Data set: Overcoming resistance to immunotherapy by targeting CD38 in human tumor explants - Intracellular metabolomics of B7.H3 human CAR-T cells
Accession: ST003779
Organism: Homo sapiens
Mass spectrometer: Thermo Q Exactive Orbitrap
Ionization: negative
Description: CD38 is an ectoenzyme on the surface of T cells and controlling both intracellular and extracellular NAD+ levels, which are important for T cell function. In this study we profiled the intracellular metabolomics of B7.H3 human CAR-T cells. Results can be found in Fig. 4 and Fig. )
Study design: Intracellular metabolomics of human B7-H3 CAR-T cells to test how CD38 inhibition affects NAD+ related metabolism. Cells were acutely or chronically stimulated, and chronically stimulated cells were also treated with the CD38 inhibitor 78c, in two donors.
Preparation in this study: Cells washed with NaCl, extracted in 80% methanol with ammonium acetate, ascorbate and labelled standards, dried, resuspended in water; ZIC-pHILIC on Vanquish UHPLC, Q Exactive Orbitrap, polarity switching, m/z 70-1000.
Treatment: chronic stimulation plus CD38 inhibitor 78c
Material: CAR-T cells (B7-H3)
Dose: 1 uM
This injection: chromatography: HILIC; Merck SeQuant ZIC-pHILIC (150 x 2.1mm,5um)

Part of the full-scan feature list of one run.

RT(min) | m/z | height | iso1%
10.25 | 268.029 | 2.4e6 | 8
10.25 | 186.038 | 2.3e6 | 6
10.27 | 364.069 | 3.7e6 | 13
10.29 | 89.024 | 2.1e6 | -
10.31 | 606.073 | 4.7e6 | 24
10.31 | 111.008 | 3.8e6 | -
10.31 | 117.019 | 2.3e6 | -
10.33 | 87.008 | 1.0e7 | -
10.33 | 99.008 | 2.4e6 | -
10.33 | 382.079 | 1.8e6 | 15
10.42 | 85.029 | 2.9e6 | -
10.46 | 87.008 | 1.7e7 | 3
10.46 | 99.008 | 4.5e6 | -
10.48 | 408.046 | 1.3e7 | -
10.48 | 165.040 | 5.4e6 | 6
10.48 | 426.056 | 4.6e6 | -
10.48 | 294.993 | 2.2e6 | -
10.48 | 423.038 | 1.9e6 | -
10.50 | 383.046 | 1.5e7 | 13
10.50 | 111.008 | 9.6e6 | 6
10.50 | 152.980 | 1.7e6 | 5
10.52 | 409.042 | 5.3e7 | 14
10.52 | 391.032 | 4.2e7 | 14
10.52 | 427.053 | 1.7e7 | 15
10.52 | 390.036 | 1.1e7 | -
10.52 | 419.067 | 6.2e6 | 15
10.52 | 85.029 | 3.6e6 | 5
10.54 | 191.019 | 8.6e7 | 7
10.54 | 147.030 | 5.8e7 | 6
10.54 | 129.019 | 4.9e7 | 6
10.54 | 209.030 | 2.1e7 | 7
10.54 | 401.057 | 1.4e7 | 15
10.54 | 101.024 | 1.0e7 | 4
10.54 | 245.030 | 2.0e6 | 11
10.54 | 406.031 | 1.7e6 | -
10.56 | 87.008 | 1.6e7 | -
10.56 | 407.027 | 6.2e6 | 16
10.56 | 425.037 | 4.1e6 | 13
10.56 | 163.024 | 3.0e6 | 6
10.56 | 207.014 | 2.9e6 | 8
10.56 | 105.019 | 2.1e6 | -
10.56 | 75.009 | 1.6e6 | -
10.58 | 247.030 | 2.7e6 | -
10.60 | 111.008 | 9.7e6 | -
10.60 | 99.009 | 4.6e6 | -
10.64 | 140.011 | 1.8e6 | -
10.66 | 94.980 | 2.6e7 | -
10.73 | 103.003 | 2.3e6 | -
10.77 | 128.035 | 9.6e6 | 5
10.79 | 94.980 | 2.2e7 | -
10.79 | 105.019 | 1.1e7 | -
10.79 | 172.025 | 3.9e6 | -
10.79 | 86.025 | 1.9e6 | -
10.85 | 177.004 | 2.4e6 | 6
10.85 | 333.059 | 1.7e6 | 11
10.87 | 105.019 | 1.6e7 | 3
10.87 | 115.003 | 2.1e6 | -
10.89 | 133.014 | 1.6e7 | 5
10.89 | 365.053 | 3.6e6 | 14
10.89 | 96.969 | 1.9e6 | -
10.91 | 179.056 | 2.6e7 | 7
10.91 | 243.062 | 1.7e6 | 11
10.93 | 345.057 | 5.2e6 | 13
10.93 | 273.072 | 3.9e6 | 13
10.93 | 527.954 | 2.8e6 | 29
10.93 | 263.474 | 2.0e6 | 22
10.93 | 426.021 | 1.9e6 | -
10.95 | 505.987 | 2.1e7 | 11
11.01 | 245.030 | 1.9e6 | 11
11.03 | 319.030 | 2.4e6 | 12
11.06 | 75.009 | 2.1e6 | -
11.08 | 272.040 | 2.0e6 | 9
11.10 | 407.027 | 2.8e6 | 16
11.12 | 393.011 | 4.8e6 | 13
11.14 | 136.033 | 1.0e7 | 2
11.18 | 137.034 | 2.6e6 | 7
11.18 | 459.000 | 2.0e6 | 12
11.18 | 456.992 | 1.9e6 | 17
11.20 | 423.022 | 2.6e8 | 14
11.20 | 135.030 | 2.4e8 | -
11.20 | 422.025 | 6.2e7 | -
11.20 | 207.014 | 5.8e7 | 7
11.20 | 94.980 | 2.9e7 | -
11.20 | 415.036 | 3.3e6 | 15
11.20 | 565.047 | 3.0e6 | 20
11.20 | 351.037 | 2.7e6 | -
11.22 | 437.018 | 4.5e6 | 16
11.24 | 135.024 | 1.9e6 | -
11.24 | 422.992 | 1.6e6 | -
11.26 | 228.996 | 2.0e6 | 13
11.28 | 310.988 | 4.4e6 | -
11.32 | 156.030 | 5.2e6 | 7
11.32 | 76.970 | 1.9e6 | -
11.34 | 239.003 | 2.2e6 | -
11.37 | 388.965 | 2.8e6 | 14
11.39 | 105.019 | 2.9e6 | 4
11.45 | 94.980 | 2.4e7 | -
11.55 | 204.998 | 2.4e6 | 7
11.59 | 76.970 | 1.6e6 | -
11.61 | 118.998 | 9.9e6 | 3
11.61 | 335.006 | 2.5e6 | 10
11.63 | 201.004 | 4.2e6 | 8
11.63 | 300.949 | 1.6e6 | -
11.65 | 149.009 | 2.4e6 | 5
11.80 | 88.988 | 5.2e6 | -
11.80 | 205.035 | 2.0e6 | 6
11.84 | 313.003 | 1.6e7 | 6
11.84 | 390.981 | 5.4e6 | 13
11.84 | 312.007 | 4.0e6 | -
11.86 | 165.040 | 6.0e6 | 5
11.86 | 209.030 | 3.4e6 | 8
11.88 | 76.970 | 1.7e6 | -
11.90 | 345.057 | 1.6e6 | 13
11.92 | 132.995 | 1.8e6 | -
11.96 | 88.988 | 1.3e8 | 2
11.96 | 94.980 | 2.8e7 | -
11.96 | 307.011 | 4.7e6 | 8
11.96 | 617.153 | 2.1e6 | 21
11.98 | 220.939 | 2.5e7 | 4
11.98 | 298.916 | 1.9e7 | -
11.98 | 148.954 | 6.0e6 | 2
11.98 | 282.956 | 5.5e6 | 4
11.98 | 376.894 | 4.1e6 | 17
11.98 | 482.960 | 2.7e6 | 10
11.98 | 299.915 | 1.7e6 | 23
12.00 | 210.972 | 1.9e7 | 2
12.00 | 270.938 | 1.1e7 | -
12.00 | 200.965 | 3.5e6 | -
12.00 | 269.942 | 3.0e6 | -
12.00 | 204.979 | 2.2e6 | 5
12.02 | 209.975 | 4.7e6 | -
12.02 | 289.948 | 4.0e6 | -
12.02 | 290.946 | 2.8e6 | 3
12.02 | 110.970 | 2.3e6 | 4
12.02 | 198.954 | 2.2e6 | -
12.04 | 76.970 | 1.9e6 | -
12.06 | 287.953 | 9.5e6 | -
12.08 | 288.949 | 3.9e7 | -
12.08 | 366.927 | 8.5e6 | 17
12.08 | 348.916 | 3.2e6 | 18
12.08 | 365.930 | 2.1e6 | -
12.18 | 96.960 | 2.3e6 | -
12.20 | 129.019 | 1.8e6 | -
12.27 | 372.970 | 8.6e6 | 14
12.27 | 173.009 | 2.5e6 | 7
12.27 | 371.974 | 2.2e6 | -
12.27 | 129.019 | 2.0e6 | 7
12.29 | 294.993 | 6.6e6 | 6
12.29 | 293.996 | 1.7e6 | -
12.31 | 191.019 | 7.2e7 | 7
12.31 | 111.008 | 4.9e6 | 6
12.35 | 94.980 | 2.0e7 | 0
12.49 | 321.046 | 2.5e6 | 13
12.59 | 317.062 | 1.7e6 | 11
12.69 | 333.046 | 1.6e6 | 15
12.77 | 319.030 | 2.4e6 | 13
13.07 | 94.980 | 1.8e7 | -
13.14 | 116.983 | 2.7e7 | 3
13.42 | 189.004 | 1.4e7 | 7
13.54 | 347.025 | 8.2e6 | 14
13.56 | 142.998 | 2.3e6 | 5
13.56 | 140.983 | 2.2e6 | 6
13.74 | 320.062 | 6.0e6 | 12
13.74 | 302.051 | 2.2e6 | 14
13.76 | 127.003 | 4.7e6 | 6
14.05 | 172.958 | 6.8e6 | -
14.07 | 154.947 | 2.0e6 | -
14.13 | 173.104 | 4.6e6 | 6
14.15 | 183.112 | 4.8e6 | -
14.17 | 94.980 | 1.7e7 | -
14.21 | 94.980 | 1.5e7 | -
14.48 | 347.025 | 1.7e6 | 15
14.72 | 194.905 | 1.2e7 | -
14.72 | 272.883 | 5.6e6 | -
14.72 | 195.905 | 2.0e6 | -
14.74 | 94.980 | 1.7e7 | -
14.84 | 94.980 | 1.6e7 | -
15.28 | 94.980 | 1.7e7 | -
15.78 | 94.980 | 1.5e7 | -
15.96 | 94.980 | 1.6e7 | -
16.32 | 94.980 | 1.5e7 | -
16.56 | 94.980 | 1.5e7 | -
16.70 | 272.882 | 1.7e6 | -
16.84 | 194.905 | 3.6e6 | -
16.94 | 94.980 | 1.5e7 | -
17.02 | 94.980 | 2.3e7 | -
17.32 | 94.980 | 1.4e7 | -
17.34 | 172.958 | 7.7e6 | -
17.34 | 154.947 | 2.3e6 | -
17.34 | 232.924 | 2.0e6 | -
17.56 | 94.980 | 2.2e7 | -
17.69 | 144.975 | 3.7e6 | -
17.75 | 100.985 | 5.2e7 | -
17.75 | 140.978 | 1.3e7 | -
17.75 | 80.012 | 1.3e7 | 2
17.81 | 96.988 | 5.9e6 | -
17.83 | 122.967 | 6.5e7 | 1
17.83 | 188.939 | 5.9e7 | -
17.83 | 166.957 | 2.9e7 | 2
17.85 | 164.964 | 1.8e6 | -
17.87 | 268.924 | 6.9e7 | -
17.87 | 440.859 | 5.6e7 | -
17.87 | 206.949 | 1.6e7 | -
17.87 | 930.690 | 9.2e6 | 11
17.87 | 202.952 | 7.3e6 | -
17.87 | 738.758 | 7.2e6 | -
17.87 | 771.745 | 5.4e6 | -
17.87 | 652.789 | 3.1e6 | -
17.87 | 246.942 | 3.1e6 | -
17.87 | 908.707 | 2.8e6 | 13
17.87 | 877.709 | 2.6e6 | 17
17.87 | 526.827 | 2.5e6 | -
17.87 | 683.441 | 1.8e6 | -
17.87 | 950.689 | 1.7e6 | -
17.89 | 162.960 | 2.1e8 | -
17.89 | 400.867 | 1.4e8 | 6
17.89 | 334.895 | 1.2e8 | 4
17.89 | 294.903 | 8.4e7 | 4
17.89 | 100.985 | 4.9e7 | 1
17.89 | 347.885 | 4.8e7 | 6
17.89 | 367.881 | 4.6e7 | 6
17.89 | 612.797 | 3.3e7 | 9
17.89 | 506.831 | 3.0e7 | 6
17.89 | 312.913 | 1.9e7 | 4
17.89 | 546.823 | 1.8e7 | 7
17.89 | 824.726 | 1.8e7 | 10
17.89 | 718.762 | 1.4e7 | 9
17.89 | 665.778 | 1.0e7 | 12
17.89 | 559.814 | 9.4e6 | 9
17.89 | 632.793 | 9.3e6 | 12
17.89 | 144.975 | 8.2e6 | -
17.89 | 348.387 | 4.4e6 | 59
17.89 | 579.810 | 4.2e6 | 15
17.89 | 368.383 | 3.9e6 | 69
17.89 | 453.849 | 3.9e6 | -
17.89 | 844.724 | 3.2e6 | -
17.89 | 897.705 | 2.4e6 | 16
17.89 | 613.299 | 1.9e6 | -
17.89 | 970.685 | 1.9e6 | -
17.89 | 654.788 | 1.8e6 | -
17.89 | 633.294 | 1.8e6 | 62
17.89 | 686.278 | 1.6e6 | 94
17.91 | 228.931 | 1.9e8 | 2
17.91 | 184.967 | 1.9e7 | 3
17.91 | 685.776 | 9.0e6 | 17
17.91 | 314.899 | 5.2e6 | -
17.91 | 401.369 | 4.5e6 | 9
17.91 | 145.983 | 3.0e6 | -
17.91 | 484.849 | 2.7e6 | -
17.91 | 789.405 | 1.6e6 | -
17.92 | 272.921 | 4.4e6 | 6
17.92 | 791.741 | 4.2e6 | 13
17.94 | 94.980 | 1.0e7 | -
17.94 | 480.852 | 2.8e6 | -
17.94 | 163.963 | 2.7e6 | -
17.94 | 441.863 | 2.5e6 | -
17.94 | 802.739 | 1.8e6 | -
17.94 | 758.755 | 1.7e6 | 16
17.94 | 442.864 | 1.7e6 | -
17.94 | 162.953 | 1.6e6 | -
17.96 | 269.927 | 1.7e6 | -
18.12 | 162.960 | 9.2e7 | 1
18.12 | 228.931 | 7.1e7 | 2
18.12 | 334.896 | 3.6e7 | -
18.12 | 400.867 | 3.1e7 | -
18.12 | 294.903 | 2.6e7 | -
18.12 | 268.924 | 2.3e7 | -
18.12 | 440.860 | 1.2e7 | -
18.12 | 506.831 | 5.7e6 | -
18.12 | 612.797 | 4.7e6 | -
18.12 | 546.823 | 3.2e6 | -
18.12 | 202.952 | 3.0e6 | -
18.14 | 184.967 | 1.1e7 | -
18.14 | 94.980 | 1.1e7 | -
18.14 | 140.978 | 9.6e6 | -
18.14 | 206.949 | 6.8e6 | -
18.14 | 272.921 | 1.7e6 | -
18.21 | 244.905 | 7.4e6 | 2
18.21 | 178.934 | 5.5e6 | -
18.21 | 310.877 | 4.7e6 | 3
18.21 | 350.870 | 4.0e6 | 4
18.21 | 416.841 | 3.4e6 | 6
18.25 | 94.980 | 1.8e7 | 6
18.27 | 204.913 | 6.8e6 | 2
18.27 | 138.941 | 2.8e6 | 1
18.27 | 182.931 | 2.7e6 | 2
18.29 | 326.851 | 2.1e6 | 4
18.33 | 260.879 | 3.0e6 | 3
18.35 | 220.887 | 4.8e6 | 2
18.35 | 139.975 | 3.4e6 | -
18.37 | 116.959 | 8.8e6 | 1
18.37 | 95.985 | 2.4e6 | -
18.39 | 160.949 | 3.6e6 | 3
18.49 | 94.980 | 1.1e7 | -
18.61 | 94.980 | 1.2e7 | -
18.96 | 94.980 | 1.3e7 | -
19.24 | 94.980 | 1.2e7 | -
19.30 | 94.980 | 1.1e7 | -
